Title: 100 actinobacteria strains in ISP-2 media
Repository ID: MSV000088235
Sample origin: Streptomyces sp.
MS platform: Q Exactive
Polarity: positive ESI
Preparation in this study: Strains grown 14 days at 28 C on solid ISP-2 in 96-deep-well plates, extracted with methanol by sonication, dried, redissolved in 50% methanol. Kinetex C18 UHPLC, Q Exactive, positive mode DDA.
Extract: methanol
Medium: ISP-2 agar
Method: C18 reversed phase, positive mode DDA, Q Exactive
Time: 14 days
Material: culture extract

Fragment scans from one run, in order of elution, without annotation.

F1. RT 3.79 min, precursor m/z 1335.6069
strong (>30%): 228.1706 211.1443 183.1492
medium (5-30%): 740.2593 794.2669 926.3210 908.3052 608.2018 722.2456 626.2136

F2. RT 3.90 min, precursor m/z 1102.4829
strong (>30%): 228.1706
medium (5-30%): 211.1440 588.1719 183.1491 480.2815 498.2916 571.1451 339.2388 515.3181 553.1344

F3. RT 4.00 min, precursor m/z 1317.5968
strong (>30%): 228.1707 183.1492 211.1441
medium (5-30%): 908.3103 722.2457 346.1285 750.2401 357.2495 1055.4010 227.1389

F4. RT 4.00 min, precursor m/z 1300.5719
strong (>30%): 228.1706 211.1440 183.1491
medium (5-30%): 346.1285 722.2449 908.3100 740.2555 750.2382 318.1335 608.2020

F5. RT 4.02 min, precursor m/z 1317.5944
strong (>30%): 228.1706 211.1440 183.1491
medium (5-30%): 908.3089 357.2492 722.2458 346.1290 740.2551 750.2402 794.2601

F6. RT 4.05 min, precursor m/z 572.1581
strong (>30%): 118.0321
medium (5-30%): 277.0859 120.0477
weak (<5%): 291.0469 133.0859 103.0211 317.1046 119.0353 309.0582 318.1118

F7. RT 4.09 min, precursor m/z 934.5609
strong (>30%): 872.5623 934.5623 873.5653
medium (5-30%): 632.4113 560.3532 854.5535 794.5166
weak (<5%): 614.3998 633.4146 301.0837

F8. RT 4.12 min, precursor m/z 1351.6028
strong (>30%): 228.1705 183.1492 766.2680 469.1343 1011.4435 211.1438 451.1240 145.0648 229.1543
medium (5-30%): 784.2833

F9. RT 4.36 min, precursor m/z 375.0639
strong (>30%): 272.0374
medium (5-30%): 113.0596 318.0429 357.0537 273.0407 179.1429
weak (<5%): 197.1535 375.0644 123.1167 127.0753

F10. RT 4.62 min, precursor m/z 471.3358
strong (>30%): 407.3379 471.3362
medium (5-30%): 408.3411 282.2538 283.2379
weak (<5%): 279.1014 351.3001 415.2979 319.1200 456.3120

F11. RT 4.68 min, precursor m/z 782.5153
strong (>30%): 782.5161
medium (5-30%): 598.3996 764.5058 282.2538
weak (<5%): 420.3584 298.2487 616.4098 765.5085 729.2682 696.3768

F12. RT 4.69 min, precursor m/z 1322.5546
strong (>30%): 1322.5543 1305.5319
medium (5-30%): 1208.5010
weak (<5%): 146.9503 228.1709 719.9016 1288.2766 1306.5271 617.5345 1110.9972

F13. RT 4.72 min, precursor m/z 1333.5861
strong (>30%): 228.1706 183.1491 211.1440 357.2493 145.0647
medium (5-30%): 469.1349 487.1457 340.2230 163.0752 867.2833

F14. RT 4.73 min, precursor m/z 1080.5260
strong (>30%): 478.2223 496.2328
medium (5-30%): 479.2263 316.1178 497.2365 514.2434 460.2114 298.1070 163.1116 352.1908

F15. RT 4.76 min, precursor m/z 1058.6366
strong (>30%): 1058.6339 1014.6462 996.6359 1040.6232
medium (5-30%): 1015.6495 978.6260 1022.6118 1041.6234 997.6382 954.6238

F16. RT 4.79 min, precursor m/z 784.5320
strong (>30%): 784.5314
medium (5-30%): 766.5206 300.2643 422.3738
weak (<5%): 767.5246 423.3775 310.2851 291.1222 283.2376 282.2538

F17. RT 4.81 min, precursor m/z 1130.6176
strong (>30%): 1130.6051 1068.6123 1086.6193 1024.6305 1050.6057 1042.6385 1006.6219
medium (5-30%): 988.6070 1112.6063 1069.6235

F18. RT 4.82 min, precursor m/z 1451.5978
strong (>30%): 254.0810 298.1071 228.1705
medium (5-30%): 183.1491 211.1440 469.1353 145.0645 280.0962 357.2498 263.1181

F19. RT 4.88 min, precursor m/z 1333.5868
strong (>30%): 228.1706 183.1491 211.1440 145.0647 357.2493
medium (5-30%): 469.1356 227.1390 340.2232 487.1464 311.1027

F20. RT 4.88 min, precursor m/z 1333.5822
strong (>30%): 228.1706 183.1491 211.1441 357.2491
medium (5-30%): 145.0647 469.1349 487.1460 924.3058 227.1388 340.2228

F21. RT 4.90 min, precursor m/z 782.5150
strong (>30%): 782.5159 282.2538
medium (5-30%): 764.5057 420.3584
weak (<5%): 298.2491 283.2574 224.2007 765.5079 690.4593 346.3101

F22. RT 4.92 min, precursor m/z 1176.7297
strong (>30%): 1176.7344 1132.7467 310.2852
medium (5-30%): 1158.7233 1114.7327 1133.7484 282.2540 1070.7500 784.4980 1096.7214

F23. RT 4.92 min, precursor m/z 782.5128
strong (>30%): 782.5160 282.2539
medium (5-30%): 764.5043
weak (<5%): 420.3587 283.2574 298.2488 410.3373 690.4578 224.2012 765.5090

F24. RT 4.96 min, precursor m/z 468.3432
strong (>30%): 468.3428 451.2414 380.3271
medium (5-30%): 282.2538 406.3427 322.1736 450.3325 452.2446 404.3635 311.1830

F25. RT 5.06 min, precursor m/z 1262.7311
strong (>30%): 1262.7319 1218.7413 310.2852 1174.7568 282.2543 1156.7485
medium (5-30%): 1200.7324 1244.7097 1182.7200 1096.7146

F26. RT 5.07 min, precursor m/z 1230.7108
strong (>30%): 1230.7081 1186.7185 1124.7195 1142.7280 1168.7083
medium (5-30%): 1187.7253 1064.6995 1108.6859 1185.7046 1125.7213

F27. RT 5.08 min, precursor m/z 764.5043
strong (>30%): 764.5051
medium (5-30%): 746.4946 280.2382 402.3477 747.4985
weak (<5%): 403.3515 291.1225 281.2414 728.4863 224.2008

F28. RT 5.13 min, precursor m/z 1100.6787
strong (>30%): 1100.6814 1056.6930
medium (5-30%): 1038.6823 1082.6718 1057.6965 1020.6708 996.6723 1064.6627 1039.6875 179.1428

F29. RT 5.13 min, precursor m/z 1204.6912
strong (>30%): 1204.6906 1160.6987 1142.6920 1098.7021 1116.7139
medium (5-30%): 1080.6926 1161.7081 1124.6837 1186.6792 1143.6998

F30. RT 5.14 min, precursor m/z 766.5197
strong (>30%): 766.5193
medium (5-30%): 282.2538 748.5087 404.3633 749.5134 747.4975
weak (<5%): 280.2381 403.3509 402.3476 281.2416

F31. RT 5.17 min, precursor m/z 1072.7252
strong (>30%): 1072.7264 282.2538
medium (5-30%): 1054.7153 1010.7300 283.2571 680.4846 1055.7239
weak (<5%): 1028.6670 698.4923 1036.7183

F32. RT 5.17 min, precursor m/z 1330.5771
strong (>30%): 242.1861 197.1648 241.1547
medium (5-30%): 225.1595 469.1340 145.0645 311.1021 487.1451 169.0966 270.1121

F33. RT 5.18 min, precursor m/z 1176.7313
strong (>30%): 1176.7350 1132.7448 1158.7231 1114.7352
medium (5-30%): 1133.7499 1096.7246 1140.7131 1072.7242 1131.7365 1159.7195

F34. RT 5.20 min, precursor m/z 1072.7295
strong (>30%): 1072.7300 282.2539
medium (5-30%): 1054.7209 1028.6624 1010.7222 680.4843 1010.6449
weak (<5%): 283.2568 1011.7241 1055.7148

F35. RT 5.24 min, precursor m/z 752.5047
strong (>30%): 752.5050
medium (5-30%): 282.2537 734.4946 404.3632 735.4980
weak (<5%): 405.3667 283.2572 716.4840 265.2272 226.2163

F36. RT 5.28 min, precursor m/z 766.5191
strong (>30%): 766.5204
medium (5-30%): 282.2539 748.5104 404.3633 749.5140
weak (<5%): 421.3615 283.2572 405.3665 420.3587 291.1224

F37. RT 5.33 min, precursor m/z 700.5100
strong (>30%): 700.5110 282.2538
medium (5-30%): 682.4999 404.3635 683.5040
weak (<5%): 283.2574 405.3668 265.2270 226.2165 366.0970

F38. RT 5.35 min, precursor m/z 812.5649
strong (>30%): 812.5623
medium (5-30%): 794.5517 282.2537 404.3632 795.5560
weak (<5%): 776.5417 626.4738 768.5738 777.5451 608.4621

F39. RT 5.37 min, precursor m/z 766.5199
strong (>30%): 766.5208
medium (5-30%): 282.2538 748.5101 404.3633 749.5134
weak (<5%): 405.3665 283.2573 291.1224 265.2272 226.2164

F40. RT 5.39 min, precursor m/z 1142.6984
strong (>30%): 1142.7062 1098.7197 1124.6968 1080.7087
medium (5-30%): 1099.7211 1062.6984 1106.6844 1081.7094 1125.6992 1038.7072

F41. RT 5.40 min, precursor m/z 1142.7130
strong (>30%): 1142.7188 1098.7347 1080.7244 1124.7124
medium (5-30%): 1106.7020 1099.7352 1062.7117 1081.7285 1125.7164 1038.7170

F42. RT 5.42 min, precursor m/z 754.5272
strong (>30%): 754.5225
medium (5-30%): 282.2538 736.5121 404.3634 710.4944
weak (<5%): 737.5161 626.4741 718.5002 405.3666 283.2570

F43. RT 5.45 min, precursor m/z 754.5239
strong (>30%): 754.5226
medium (5-30%): 282.2538 736.5120 404.3634
weak (<5%): 710.4940 737.5172 626.4737 405.3671 711.4988 283.2575

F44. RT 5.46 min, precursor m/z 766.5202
strong (>30%): 766.5208
medium (5-30%): 282.2538 748.5098 404.3633
weak (<5%): 749.5134 283.2571 405.3668 291.1223 393.3303 265.2272

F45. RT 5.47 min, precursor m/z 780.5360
strong (>30%): 780.5366
medium (5-30%): 282.2538 762.5258 404.3633
weak (<5%): 763.5292 405.3667 748.5098 305.1382 283.2574 226.2164

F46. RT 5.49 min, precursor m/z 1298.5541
strong (>30%): 228.1706 183.1492 211.1438 469.1353
medium (5-30%): 487.1468 428.1446 270.1121 311.1028 242.1174 766.5217

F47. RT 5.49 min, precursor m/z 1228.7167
strong (>30%): 1228.7217 1122.7361 1184.7357 1166.7249 1140.7476 1210.7140 1104.7267 1148.7142
medium (5-30%): 386.3526 1185.7357

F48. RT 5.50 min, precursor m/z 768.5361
strong (>30%): 768.5361
medium (5-30%): 750.5258 284.2695 406.3790 282.2538
weak (<5%): 751.5300 404.3633 749.5127 407.3822 405.3667

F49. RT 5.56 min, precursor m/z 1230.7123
strong (>30%): 1230.7137 1186.7251 1168.7133 1124.7231 1185.7418 1106.7128 1142.7372 1212.7065 1123.7429
medium (5-30%): 1150.6998

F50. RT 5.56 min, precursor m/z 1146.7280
strong (>30%): 1146.7264 1102.7368 1084.7251 1128.7141
medium (5-30%): 282.2538 1103.7391 1110.7037 1066.7166 1129.7188 1085.7283

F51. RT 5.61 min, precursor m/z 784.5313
strong (>30%): 734.4946 282.2538 690.5048 630.4839 404.3633
medium (5-30%): 735.4978 612.4733 752.5048 716.4839 672.4939

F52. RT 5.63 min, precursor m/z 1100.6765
strong (>30%): 1100.6785 1056.6930
medium (5-30%): 1082.6699 1038.6824 1057.6958 1064.6602 1020.6711 1083.6735 1039.6859
weak (<5%): 996.6704

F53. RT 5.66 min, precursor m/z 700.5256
strong (>30%): 700.5258 344.3059
weak (<5%): 345.3092 682.5159 327.2792 313.2632 418.3439 121.1009 484.3893 502.4004

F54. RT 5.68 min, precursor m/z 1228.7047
strong (>30%): 1228.6962 1184.7059 1166.6979 1140.7162 1122.7073 1210.6882 282.2538
medium (5-30%): 1185.7075 1104.6993 1141.7179

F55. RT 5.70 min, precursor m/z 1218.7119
strong (>30%): 1218.7104 1174.7208 1084.6793 1119.6902 1120.6936 1130.7297 1156.7084 1112.7233 1102.6847 1083.6704

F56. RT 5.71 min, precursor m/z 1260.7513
strong (>30%): 282.2539 1260.7542 1216.7651 418.3789
medium (5-30%): 1154.7626 1198.7560 1172.7731 1242.7438 824.5271 1136.7533

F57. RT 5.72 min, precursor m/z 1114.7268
strong (>30%): 1114.7336 1070.7439 282.2538
medium (5-30%): 1096.7224 1052.7340 404.3633 1071.7472 1078.7124 768.4996 1034.7235

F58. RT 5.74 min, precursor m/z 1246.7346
strong (>30%): 1246.7379 1202.7482 1140.7478 1184.7379 1158.7587
medium (5-30%): 1201.7357 1228.7263 1122.7357 1203.7518 1166.7272

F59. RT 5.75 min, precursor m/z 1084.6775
strong (>30%): 1040.6981 1084.6654 1022.6867 1066.6609
medium (5-30%): 1041.7017 1048.6591 1004.6772 1067.6732 986.6668 980.6752

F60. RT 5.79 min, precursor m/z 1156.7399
strong (>30%): 1112.7366 1080.7290 1124.7183 1138.7052 1094.7183 1062.7186
medium (5-30%): 1113.7375 386.3527 1081.7327 1125.7218

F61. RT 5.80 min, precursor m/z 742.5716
strong (>30%): 742.5723 386.3526
weak (<5%): 387.3559 369.3260 724.5620 460.3894 355.3105 121.1011 544.4467 526.4352

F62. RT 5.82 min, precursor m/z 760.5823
strong (>30%): 760.5833
medium (5-30%): 386.3528 404.3633
weak (<5%): 742.5725 387.3563 369.3265 616.4681 121.1011 743.5765 460.3894

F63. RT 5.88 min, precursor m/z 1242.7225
strong (>30%): 1166.7297 1210.7195 1242.7343 1198.7306 1122.7394 1136.7313 1104.7288 1180.7126 386.3527 1154.7422

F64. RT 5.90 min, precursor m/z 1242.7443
strong (>30%): 1166.7295 1085.6849 1084.6820 1122.7347 1210.7197 1104.7260 386.3527 1086.7026 1198.7463 1136.7473

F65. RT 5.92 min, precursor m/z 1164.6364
strong (>30%): 1066.6720 1067.6748
medium (5-30%): 818.5308 1048.6614 1084.6819 988.6251
weak (<5%): 819.5339 288.1915 446.2857 242.1862

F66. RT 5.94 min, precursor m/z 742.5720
strong (>30%): 742.5724 386.3528
weak (<5%): 387.3560 724.5622 369.3259 324.1439 460.3895 130.0862 355.3110 121.1011

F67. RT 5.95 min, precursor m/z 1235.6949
strong (>30%): 1084.6821
medium (5-30%): 1085.6849 1066.6710 1102.6920 1120.7021 1067.6736 818.5304 1138.7134 288.1914
weak (<5%): 1103.6957

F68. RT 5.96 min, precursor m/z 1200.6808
strong (>30%): 1102.6921 1084.6816 818.5306
medium (5-30%): 1103.6952 1120.7008 1066.6711 1085.6847 854.5522 288.1914 560.3536

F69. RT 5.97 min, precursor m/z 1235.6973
strong (>30%): 1084.6819
medium (5-30%): 1085.6849 1066.6711 1102.6919 818.5305 1120.7006 1103.6947 1138.7126 1067.6746
weak (<5%): 288.1915

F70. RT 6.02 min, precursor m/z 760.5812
strong (>30%): 760.5832 386.3528
medium (5-30%): 387.3560 742.5726
weak (<5%): 369.3262 460.3894 616.4681 355.3105 121.1011 130.0862

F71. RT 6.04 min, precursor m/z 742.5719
strong (>30%): 742.5726 386.3527
weak (<5%): 387.3560 724.5617 369.3263 460.3893 324.1440 355.3104 130.0862 121.1010

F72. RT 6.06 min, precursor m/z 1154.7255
strong (>30%): 1154.7296 1110.7402 1092.7291 1136.7190
medium (5-30%): 1074.7180 1118.7080 1111.7437 1137.7224 1093.7334 1050.7200

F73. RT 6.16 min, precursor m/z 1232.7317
strong (>30%): 1232.7284 1188.7400 1170.7283 1144.7515 1187.7535 1214.7169 1126.7404
medium (5-30%): 1143.7639 1125.7543 1189.7386

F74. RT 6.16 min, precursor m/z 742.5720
strong (>30%): 742.5718 386.3527
weak (<5%): 385.3404 387.3562 384.3371 724.5615 369.3261 460.3891 355.3108 121.1012

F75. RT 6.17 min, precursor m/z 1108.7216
strong (>30%): 1064.7345 1108.7240 1046.7241
medium (5-30%): 1065.7377 1090.7120 1004.7130 1047.7279 1028.7126 1091.7178 1072.7009

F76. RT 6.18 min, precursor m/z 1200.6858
strong (>30%): 1102.6927 1084.6823 1066.6718 818.5308 1200.6984 1103.6957
medium (5-30%): 1156.7089 854.5515 1094.7089 1138.6978

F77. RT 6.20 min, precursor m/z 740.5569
strong (>30%): 740.5571 384.3371
medium (5-30%): 385.3402
weak (<5%): 722.5460 458.3736 367.3106 723.5413 353.2948 386.3526 402.3474

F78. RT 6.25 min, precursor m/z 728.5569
strong (>30%): 728.5569 372.3370
medium (5-30%): 710.5464 373.3404
weak (<5%): 386.3525 355.3104 711.5497 512.4203 446.3740 121.1011

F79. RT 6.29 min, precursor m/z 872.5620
strong (>30%): 828.5723 872.5618 829.5753
medium (5-30%): 526.4359 688.4888 386.3524 768.5510 810.5615
weak (<5%): 689.4919 670.4779

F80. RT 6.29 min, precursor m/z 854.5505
strong (>30%): 810.5618 854.5510 670.4781
medium (5-30%): 386.3524 811.5648 526.4359 750.5405 610.4570 671.4813 751.5440

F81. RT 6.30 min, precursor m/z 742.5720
strong (>30%): 742.5727 386.3528
weak (<5%): 387.3561 724.5620 369.3262 460.3896 355.3107 121.1011 130.0861 330.3153

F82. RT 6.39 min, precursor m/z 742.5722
strong (>30%): 742.5724 386.3527
weak (<5%): 387.3560 724.5620 369.3261 460.3893 355.3106 121.1011 130.0861 324.1438

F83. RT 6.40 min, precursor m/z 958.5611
strong (>30%): 870.5826 852.5721 386.3525 526.4360 810.5616 914.5718 792.5511
medium (5-30%): 853.5751 871.5856 712.4886

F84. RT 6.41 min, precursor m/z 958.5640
strong (>30%): 870.5833 852.5727 386.3528 526.4363 810.5621 914.5726 792.5515
medium (5-30%): 871.5864 853.5759 712.4891

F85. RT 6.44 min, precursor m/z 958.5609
strong (>30%): 870.5832 852.5726 386.3527 526.4362 810.5621 914.5724 792.5514
medium (5-30%): 871.5862 853.5759 712.4890

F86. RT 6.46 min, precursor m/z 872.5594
strong (>30%): 828.5728 872.5624
medium (5-30%): 829.5759 526.4362 688.4894 386.3528 768.5521 810.5620
weak (<5%): 670.4788 689.4923

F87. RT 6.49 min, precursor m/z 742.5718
strong (>30%): 742.5724 386.3528
weak (<5%): 387.3561 130.0862 324.1439 724.5617 369.3264 385.3406 460.3897 121.1011

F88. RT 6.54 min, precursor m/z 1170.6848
strong (>30%): 1170.6830 1126.6948 1064.6990 1108.6838 1082.7089 1152.6775
medium (5-30%): 1004.6802 1046.6923 1127.7028 986.6653

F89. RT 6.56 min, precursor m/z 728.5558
strong (>30%): 728.5572 372.3372
medium (5-30%): 373.3405 710.5465
weak (<5%): 386.3527 355.3106 711.5499 512.4206 446.3737 121.1011

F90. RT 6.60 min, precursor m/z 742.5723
strong (>30%): 742.5723 386.3526
weak (<5%): 387.3559 724.5618 369.3261 460.3894 355.3104 121.1011 725.5640 526.4355

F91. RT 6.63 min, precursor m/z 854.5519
strong (>30%): 810.5624 811.5654 670.4786
medium (5-30%): 854.5517 386.3527 526.4362 750.5411 610.4574 751.5444 671.4818

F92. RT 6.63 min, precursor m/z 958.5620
strong (>30%): 870.5832 810.5621 914.5726 386.3527 526.4362 730.4997
medium (5-30%): 871.5864 958.5624 670.4785 854.5516

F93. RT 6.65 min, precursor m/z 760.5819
strong (>30%): 760.5832 386.3527
medium (5-30%): 742.5726 387.3560
weak (<5%): 369.3263 743.5756 460.3895 616.4681 355.3104 121.1011

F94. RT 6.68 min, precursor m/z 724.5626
strong (>30%): 724.5621 386.3527
medium (5-30%): 387.3559
weak (<5%): 324.1440 130.0862 706.5517 556.4470 369.3262 121.1011 278.1385

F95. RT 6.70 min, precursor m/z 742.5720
strong (>30%): 742.5728 386.3528
weak (<5%): 387.3561 724.5620 369.3263 460.3896 355.3105 121.1011 725.5626 544.4457

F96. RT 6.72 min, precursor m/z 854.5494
strong (>30%): 810.5623 854.5518
medium (5-30%): 670.4786 386.3527 811.5654 526.4363 750.5411 610.4573 751.5447 671.4818

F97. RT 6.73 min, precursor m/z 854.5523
strong (>30%): 810.5625 854.5521 670.4789
medium (5-30%): 811.5657 386.3528 526.4365 750.5413 610.4577 751.5448 671.4822

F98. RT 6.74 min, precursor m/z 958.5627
strong (>30%): 870.5832 810.5621 914.5726 386.3528 526.4363 730.4999
medium (5-30%): 871.5864 958.5623 854.5519 670.4784

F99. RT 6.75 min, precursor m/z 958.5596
strong (>30%): 870.5834 810.5623 914.5730 386.3529 526.4364 730.4999
medium (5-30%): 871.5867 958.5626 670.4787 854.5517

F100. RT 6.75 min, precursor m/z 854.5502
strong (>30%): 810.5622 854.5518
medium (5-30%): 811.5654 670.4786 526.4362 386.3528 750.5410 610.4572 751.5442 671.4821
